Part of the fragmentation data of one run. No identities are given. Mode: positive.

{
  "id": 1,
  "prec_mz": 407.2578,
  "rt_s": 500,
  "ms2": [[169.0269, 100], [113.0009, 20], [407.2558, 10], [360.2404, 8], [361.2632, 6], [112.0250, 6], [405.1823, 5], [170.0312, 5], [85.0981, 5], [204.9801, 4], [168.9974, 4], [163.1472, 4], [239.2343, 3], [100.1220, 3], [210.8918, 3]]
}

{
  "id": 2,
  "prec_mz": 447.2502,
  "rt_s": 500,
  "ms2": [[447.2476, 100], [313.2802, 11], [445.2830, 8], [134.9849, 7], [338.2787, 6], [445.2316, 6], [88.0425, 6], [385.1794, 5], [167.0413, 5], [140.9813, 5], [210.9442, 5], [152.9960, 5], [267.2778, 4], [314.2698, 4], [354.2621, 4], [387.2003, 4], [445.3177, 4], [187.0376, 4]]
}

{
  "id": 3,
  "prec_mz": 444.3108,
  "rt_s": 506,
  "ms2": [[182.0808, 100], [136.0753, 97], [444.3157, 72], [165.0539, 62], [314.2781, 35], [169.0270, 29], [398.3027, 27], [313.2748, 24], [407.2069, 15], [407.2580, 13], [396.2463, 12], [413.0524, 12], [153.1312, 11], [184.0694, 11], [190.9127, 11], [396.7719, 11], [405.1915, 11], [81.0574, 11]]
}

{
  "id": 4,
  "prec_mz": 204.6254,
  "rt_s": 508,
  "ms2": [[193.1177, 100], [149.0123, 32], [131.0022, 19], [167.0211, 19], [202.1254, 15], [168.0289, 12], [135.1243, 8], [150.1360, 6], [107.0851, 5], [81.0687, 4], [166.0978, 4], [167.0928, 4], [172.1141, 4], [194.1228, 4], [123.1168, 4], [121.1028, 4], [134.1109, 4], [184.1144, 4]]
}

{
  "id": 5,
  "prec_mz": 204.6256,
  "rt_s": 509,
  "ms2": [[193.1165, 100], [167.0248, 36], [131.0035, 27], [149.0125, 27], [202.1232, 24], [184.1269, 9], [135.1181, 9], [83.0816, 7], [79.0532, 6], [81.0689, 5], [121.1003, 5], [97.0996, 4], [111.1163, 4], [137.1296, 4], [118.9975, 4], [184.1021, 3], [177.1652, 3], [110.0955, 3]]
}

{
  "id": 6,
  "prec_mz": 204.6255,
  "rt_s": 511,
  "ms2": [[193.1172, 100], [167.0220, 46], [149.0124, 44], [202.1257, 26], [131.0009, 22], [166.9957, 8], [81.0691, 8], [86.9761, 7], [137.1381, 7], [132.0088, 6], [135.1194, 6], [111.1160, 6], [112.1168, 6], [184.1137, 6], [95.0878, 5], [194.1219, 5], [103.0092, 5], [185.0276, 5]]
}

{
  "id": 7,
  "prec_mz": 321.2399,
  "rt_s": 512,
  "ms2": [[321.2431, 100], [301.6940, 9], [293.0820, 7], [139.0214, 7], [311.9251, 7], [229.0959, 6], [290.2094, 6], [186.9315, 6], [319.2418, 6], [210.8827, 5], [273.9810, 5], [279.2079, 5], [303.2972, 4]]
}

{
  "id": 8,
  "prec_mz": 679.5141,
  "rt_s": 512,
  "ms2": [[351.2504, 100], [352.2523, 24], [677.4142, 11], [184.0799, 7], [353.2465, 6], [318.9063, 6], [456.7472, 5], [541.8491, 5], [456.9418, 5], [654.4268, 5], [268.1141, 5], [132.0176, 4], [279.7919, 4], [479.1833, 4], [251.1596, 4], [315.0385, 4], [597.9500, 4], [652.9296, 4]]
}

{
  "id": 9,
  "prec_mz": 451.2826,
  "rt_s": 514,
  "ms2": [[339.2902, 100], [169.0284, 76], [433.2719, 53], [112.9990, 29], [340.2912, 19], [170.0265, 17], [187.0350, 16], [121.1039, 11], [413.2267, 9], [420.9400, 8], [263.2346, 7], [355.3022, 6], [434.2701, 6], [167.1441, 5], [265.2504, 5], [410.4252, 5], [266.2635, 5], [331.1719, 5]]
}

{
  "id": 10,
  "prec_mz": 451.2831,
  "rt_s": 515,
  "ms2": [[339.2892, 100], [169.0252, 97], [433.2705, 43], [112.9989, 27], [340.2895, 18], [265.2513, 12], [187.0361, 11], [434.2753, 8], [435.2912, 8], [123.1185, 6], [151.0874, 5], [310.1230, 5], [404.7265, 5], [117.0728, 4], [426.9123, 4], [200.9595, 4], [409.2681, 4], [434.2144, 4]]
}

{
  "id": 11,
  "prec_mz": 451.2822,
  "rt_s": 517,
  "ms2": [[339.2882, 100], [169.0251, 61], [433.2693, 35], [113.0000, 32], [340.2948, 19], [265.2591, 18], [434.2726, 8], [170.0287, 7], [247.2410, 5], [187.0361, 5], [435.2808, 5], [95.0844, 5], [136.1242, 5], [85.0287, 4], [367.2014, 4], [418.0596, 4], [212.1613, 4], [337.2674, 4]]
}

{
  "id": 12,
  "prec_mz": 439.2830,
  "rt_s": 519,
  "ms2": [[313.2733, 100], [183.0430, 52], [155.0124, 23], [337.2053, 15], [314.2796, 14], [421.2704, 13], [314.2491, 7], [201.0533, 6], [354.0484, 6], [98.9833, 6], [123.1211, 5], [270.2228, 5], [127.0145, 4], [177.1133, 4], [155.1777, 4], [135.1148, 4], [159.0719, 4], [225.1778, 4]]
}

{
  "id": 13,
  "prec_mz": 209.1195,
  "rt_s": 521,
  "ms2": [[209.1211, 100], [167.0239, 45], [93.0726, 18], [172.1015, 16], [131.0050, 13], [133.1029, 10], [190.0961, 10], [151.9399, 10], [203.1805, 10], [116.0573, 9], [117.0655, 9], [95.0848, 8], [98.9816, 8], [142.0824, 8], [197.0456, 8], [181.1036, 8], [151.0532, 7], [116.9842, 7]]
}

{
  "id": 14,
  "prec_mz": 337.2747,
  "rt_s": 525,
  "ms2": [[337.2760, 100], [231.8496, 13], [107.0852, 12], [335.2592, 11], [113.0973, 9], [109.0640, 9], [109.0909, 8], [294.2029, 8], [81.0717, 8], [151.1057, 7], [191.1823, 7], [214.0128, 7], [309.1726, 7], [97.0963, 7], [213.7927, 7], [260.9034, 7], [331.1874, 7], [265.3119, 7]]
}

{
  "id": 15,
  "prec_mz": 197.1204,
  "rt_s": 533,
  "ms2": [[197.1198, 100], [149.0123, 77], [167.0242, 48], [109.1005, 18], [123.1150, 17], [81.0682, 15], [149.1349, 15], [95.0850, 13], [112.9870, 13], [97.0618, 12], [83.0827, 12], [133.1083, 12], [93.0682, 10], [81.0381, 8], [98.9727, 8], [175.1456, 8], [143.0001, 7], [79.0567, 7]]
}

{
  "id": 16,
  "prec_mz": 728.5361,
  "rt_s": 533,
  "ms2": [[377.2666, 100], [378.2706, 15], [374.2584, 11], [551.3994, 7], [374.7610, 6], [551.8973, 5], [184.0749, 5], [548.4022, 4], [548.9052, 3]]
}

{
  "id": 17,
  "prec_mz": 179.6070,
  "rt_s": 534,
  "ms2": [[177.1036, 100], [168.0974, 61], [158.0732, 17], [93.0686, 14], [97.0644, 14], [81.0658, 10], [128.0362, 10], [162.1004, 9], [124.0741, 8], [144.0631, 8], [135.1111, 8], [156.0763, 8], [130.0447, 8], [144.8707, 8], [150.0801, 7], [169.1037, 7], [107.0838, 7], [147.0477, 7]]
}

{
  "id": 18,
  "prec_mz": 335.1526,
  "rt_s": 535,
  "ms2": [[335.1508, 100], [333.1560, 55], [225.0458, 47], [189.0069, 39], [174.9891, 29], [183.0306, 20], [176.9885, 18], [243.0535, 17], [203.0193, 16], [227.0549, 13], [190.9995, 12], [213.0427, 12], [279.0924, 11], [140.9878, 11], [317.1759, 11], [215.0181, 11], [281.0815, 11], [205.0314, 9]]
}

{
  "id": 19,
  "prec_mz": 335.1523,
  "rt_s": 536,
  "ms2": [[335.1515, 100], [333.1525, 84], [189.0079, 45], [225.0434, 40], [142.9997, 29], [317.1806, 27], [227.0551, 27], [183.0351, 23], [185.0106, 23], [205.0145, 22], [279.0959, 22], [227.0303, 20], [201.0023, 18], [181.0156, 16], [130.9997, 16], [174.9929, 16], [202.0263, 15], [318.1934, 15]]
}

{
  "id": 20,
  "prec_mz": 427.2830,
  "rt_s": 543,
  "ms2": [[427.2881, 100], [169.0292, 30], [194.0148, 23], [343.2173, 19], [184.0697, 18], [338.8079, 17], [385.2414, 17], [397.0114, 17], [314.2987, 16], [400.2620, 15], [244.0754, 15], [385.0681, 14], [313.2767, 14], [85.0282, 13], [325.2101, 13], [384.2159, 13], [425.3469, 12], [335.1672, 12]]
}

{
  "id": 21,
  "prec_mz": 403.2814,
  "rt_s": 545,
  "ms2": [[403.2836, 100], [184.0774, 27], [380.7527, 23], [400.7709, 12], [389.2962, 12], [335.1937, 11], [401.2949, 11], [401.2618, 9], [262.0898, 7], [238.2119, 7], [238.9844, 7], [390.2676, 7], [262.2192, 7], [302.0451, 7], [378.1943, 7], [389.2603, 7], [371.2522, 6], [194.0058, 6]]
}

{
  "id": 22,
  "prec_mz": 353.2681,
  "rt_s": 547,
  "ms2": [[184.0742, 100], [353.2674, 63], [264.2719, 46], [351.2590, 24], [343.7867, 17], [163.1447, 13], [343.2759, 10], [223.0490, 9], [331.3048, 9], [256.2591, 8], [265.2727, 7], [337.2663, 6], [332.2171, 6], [332.7815, 6], [125.0030, 5], [330.7224, 5], [351.2231, 5], [332.2964, 5]]
}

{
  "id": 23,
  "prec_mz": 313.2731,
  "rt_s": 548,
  "ms2": [[313.2759, 100], [272.3006, 11], [257.2539, 8], [275.2424, 8], [311.2611, 7], [123.1202, 7], [222.9772, 7], [270.8662, 7], [83.0648, 6], [195.2128, 6], [135.1154, 5], [166.9987, 5], [222.9393, 5], [149.0606, 5], [83.0850, 5], [126.0987, 5], [221.2241, 5], [239.2367, 5]]
}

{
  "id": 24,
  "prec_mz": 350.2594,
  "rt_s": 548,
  "ms2": [[350.2607, 100], [184.0732, 47], [264.2675, 29], [112.0291, 25], [331.2159, 10], [343.2857, 10], [223.0508, 8], [231.1460, 8], [295.1977, 6], [258.2648, 6], [112.1309, 5], [313.2738, 4], [348.2329, 4], [169.0236, 4], [231.1195, 4], [239.2269, 4], [332.2221, 4], [343.7776, 4]]
}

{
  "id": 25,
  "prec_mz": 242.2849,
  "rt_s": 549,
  "ms2": [[242.2863, 100], [228.8944, 7], [169.0033, 7], [128.9771, 5], [83.0845, 4], [113.1299, 3], [114.9558, 3]]
}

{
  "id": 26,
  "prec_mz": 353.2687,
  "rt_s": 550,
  "ms2": [[184.0727, 100], [353.2664, 79], [329.1644, 66], [264.2741, 47], [331.1595, 30], [311.1487, 25], [203.0199, 21], [185.0109, 20], [174.9882, 17], [343.2798, 16], [86.0957, 16], [125.0035, 12], [239.2414, 11], [189.0053, 10], [343.7878, 10], [84.0855, 9], [265.2849, 9], [309.1337, 9]]
}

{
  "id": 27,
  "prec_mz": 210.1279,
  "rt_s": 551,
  "ms2": [[210.1278, 100], [149.0111, 44], [167.0224, 39], [131.0036, 27], [186.1151, 14], [174.1058, 11], [93.0760, 10], [99.0793, 7], [91.0520, 7], [123.1139, 7], [203.1906, 7], [165.1035, 6], [133.1070, 6], [161.1339, 6], [183.1102, 6], [177.1145, 6], [97.9917, 5], [121.1043, 5]]
}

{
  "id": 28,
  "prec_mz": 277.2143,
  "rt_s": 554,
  "ms2": [[277.2118, 100], [166.0857, 45], [256.1533, 21], [151.0643, 12], [210.1301, 11], [194.1494, 10], [266.9887, 10], [254.0972, 9], [213.9803, 8], [273.1406, 8], [185.1201, 7], [215.9283, 7], [109.0982, 7], [256.9508, 7]]
}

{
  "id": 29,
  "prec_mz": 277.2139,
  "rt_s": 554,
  "ms2": [[277.2166, 100], [166.0871, 53], [151.0638, 23], [167.0349, 11], [199.0711, 11], [243.1093, 11], [132.0462, 10], [203.9448, 9], [256.9500, 9], [164.1556, 8], [273.1470, 8], [213.8775, 8], [212.9824, 7], [255.0097, 7], [263.1839, 7], [165.0573, 6], [151.1441, 6], [239.2290, 5]]
}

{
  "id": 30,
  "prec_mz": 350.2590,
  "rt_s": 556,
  "ms2": [[350.2599, 100], [331.2140, 33], [239.2370, 32], [184.0734, 26], [313.2745, 25], [314.2843, 13], [331.2816, 13], [131.0017, 12], [313.2085, 12], [109.1033, 9], [112.0293, 9], [149.0141, 8], [95.0855, 7], [343.2860, 7], [264.2676, 7], [121.0330, 7], [231.1422, 7], [223.0457, 6]]
}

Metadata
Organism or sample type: Mus musculus
Mass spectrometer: maXis
Preparation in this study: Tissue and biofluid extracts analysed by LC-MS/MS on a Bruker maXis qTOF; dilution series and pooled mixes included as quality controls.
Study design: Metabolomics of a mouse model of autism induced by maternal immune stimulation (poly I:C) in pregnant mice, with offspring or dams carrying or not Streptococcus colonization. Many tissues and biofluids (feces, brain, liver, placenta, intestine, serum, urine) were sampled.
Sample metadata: treatment: poly I:C, no Streptococcus; material: small intestine
Title: CalTech murine model autism study 2nd set
